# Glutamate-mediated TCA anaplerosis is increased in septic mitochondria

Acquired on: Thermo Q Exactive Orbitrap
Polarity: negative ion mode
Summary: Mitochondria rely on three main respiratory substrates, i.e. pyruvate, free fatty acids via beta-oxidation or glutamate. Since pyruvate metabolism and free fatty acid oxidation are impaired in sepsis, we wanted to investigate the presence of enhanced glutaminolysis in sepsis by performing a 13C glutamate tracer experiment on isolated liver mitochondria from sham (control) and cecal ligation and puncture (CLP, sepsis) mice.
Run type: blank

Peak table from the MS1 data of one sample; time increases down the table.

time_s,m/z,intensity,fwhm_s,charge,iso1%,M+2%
1831,820.621,1.4e6,7,1,56,-
1831,613.415,1.2e6,7,1,44,-
1831,664.462,1.2e6,6,1,42,-
1831,183.012,7.8e6,9,-,-,-
1831,727.322,4.6e6,15,1,44,17
1831,81.298,3.9e6,11,-,-,-
1831,323.484,2.6e6,7,-,-,-
1831,852.581,1.7e6,14,-,-,-
1832,780.526,9.0e6,5,1,46,13
1832,338.271,5.7e6,7,1,19,-
1832,836.587,5.0e6,5,1,53,15
1832,657.459,3.3e6,14,1,42,-
1832,673.358,2.6e6,9,1,42,-
1832,326.899,2.5e6,7,-,-,-
1832,72.378,2.1e6,5,-,-,-
1832,328.192,1.6e6,13,-,-,-
1832,695.516,1.5e6,4,1,54,-
1832,347.244,7.5e6,13,1,19,-
1832,457.377,5.5e6,5,1,26,-
1832,293.213,1.8e6,7,1,25,-
1832,701.605,1.6e6,5,1,45,-
1832,397.356,1.5e6,6,1,28,-
1832,682.473,1.3e6,6,1,47,-
1833,339.200,1.4e7,11,-,-,-
1833,409.344,1.3e6,7,1,28,-
1834,416.303,2.2e6,6,1,27,-
1834,380.282,1.6e6,6,-,-,-
1834,538.424,7.0e6,5,1,39,6
1834,353.175,6.4e6,7,1,17,7
1834,326.180,2.4e6,9,-,-,-
1834,478.403,2.1e6,5,1,29,-
1834,326.199,1.8e6,10,-,-,-
1834,681.525,1.3e6,11,-,-,-
1835,541.399,1.3e6,5,-,-,-
1835,453.335,1.3e6,5,-,-,-
1836,753.581,2.1e6,10,1,54,17
1836,326.902,1.7e6,6,-,-,-
1836,323.481,1.7e6,6,-,-,-
1836,393.313,1.4e6,6,-,-,-
1836,340.204,6.0e6,5,-,-,-
1836,426.339,1.5e6,6,1,37,-
1836,359.293,1.4e6,8,1,21,-
1837,443.387,2.5e6,7,1,31,-
1838,526.460,1.3e6,6,1,35,-
1838,341.180,1.4e6,9,-,-,-
1838,415.111,1.2e6,6,-,-,-
1839,168.176,6.8e6,6,1,12,-
1839,429.335,5.6e6,6,1,28,5
1839,325.197,6.8e6,2,1,18,-
1839,695.504,1.4e6,6,1,48,-
1840,354.227,3.1e6,6,1,19,-
1840,792.591,1.2e6,4,1,38,-
1841,560.455,1.1e7,5,1,36,8
1841,337.198,7.0e6,7,-,-,-
1841,781.575,1.2e6,5,1,55,-
1842,344.281,8.2e6,5,1,25,-
1843,71.050,3.1e6,6,-,-,-
1843,129.092,1.8e6,5,-,-,-
1843,143.108,1.5e7,6,1,9,-
1843,141.017,1.0e7,19,1,4,-
1843,429.371,2.1e6,6,1,26,-
1844,494.434,5.8e6,4,1,28,-
1844,569.480,3.5e6,6,1,41,-
1844,463.392,2.9e6,5,1,33,-
1844,299.224,2.8e6,9,1,19,9
1844,440.351,2.1e6,5,1,27,-
1844,385.308,1.9e6,11,1,27,-
1844,338.201,1.2e6,6,-,-,-
1844,455.387,1.3e7,6,1,26,3
1844,323.200,7.8e6,7,1,17,-
1844,397.309,4.6e6,6,1,23,-
1844,602.492,2.9e6,5,1,44,-
1844,493.403,2.5e6,5,1,30,-
1844,283.229,1.6e6,17,1,15,-
1845,512.445,3.4e6,7,1,35,-
1845,337.287,3.0e6,7,1,23,-
1845,411.361,2.0e6,14,1,28,-
1845,557.444,3.3e6,5,1,37,-
1845,357.313,1.5e6,14,1,27,-
1846,701.605,1.3e7,4,1,41,10
1846,550.461,6.0e6,6,1,34,-
1847,305.217,5.5e6,8,1,17,-
1847,653.302,3.0e6,6,1,30,-
1847,301.204,1.5e6,7,1,17,-
1847,327.255,7.8e6,6,1,20,-
1847,212.166,2.8e6,7,1,14,-
1847,495.380,1.6e6,6,1,25,-
1847,815.511,1.5e6,8,1,57,-
1847,745.649,1.2e6,7,1,46,-
1848,526.461,6.0e6,6,1,33,6
1848,225.223,1.9e6,9,1,16,-
1848,449.353,1.5e6,5,1,26,31
1848,486.429,1.5e6,7,1,34,-
1848,227.214,2.2e6,7,1,16,-
1848,827.754,1.9e6,5,1,51,-
1848,683.595,1.2e6,5,1,50,-
1850,483.418,1.8e6,11,1,25,-
1850,463.369,1.4e6,11,1,30,-
1851,487.413,5.7e6,11,1,30,-
1851,264.161,1.6e6,6,-,-,-
